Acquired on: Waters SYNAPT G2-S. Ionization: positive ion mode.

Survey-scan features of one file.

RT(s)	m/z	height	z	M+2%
713	697.458	1.5e3	-	-
713	846.540	1.5e3	-	-
713	766.510	1.4e3	-	-
713	786.510	1.4e3	-	-
713	842.558	1.1e3	-	-
718	812.518	2.0e3	-	-
718	794.567	1.9e3	-	-
718	279.094	1.8e3	-	-
718	708.447	1.6e3	-	-
718	824.531	1.5e3	-	-
718	833.535	1.5e3	-	-
718	714.460	1.3e3	-	-
718	718.468	1.3e3	-	-
718	730.477	1.3e3	-	-
718	785.514	1.1e3	-	-
718	744.466	1.1e3	-	-
718	757.292	1.0e3	-	-
718	842.519	9.4e2	-	-
718	774.487	8.9e2	-	-
722	810.542	1.7e3	-	-
722	794.517	1.7e3	-	-
722	790.496	1.5e3	-	-
722	763.481	1.5e3	-	-
722	815.523	1.4e3	-	-
722	693.447	1.4e3	-	-
722	694.436	1.2e3	-	-
722	725.552	1.1e3	-	-
722	123.092	1.0e3	-	-
722	774.589	1.0e3	-	-
722	727.490	9.2e2	-	-
722	736.976	8.8e2	-	-
725	749.482	1.8e3	1	-
725	814.533	1.6e3	1	-
725	125.083	1.4e3	-	-
725	382.316	1.2e3	-	-
725	684.438	9.9e2	-	-
730	731.470	1.7e3	-	-
730	779.510	1.6e3	-	-
730	715.463	1.2e3	-	-
730	742.488	1.0e3	-	-
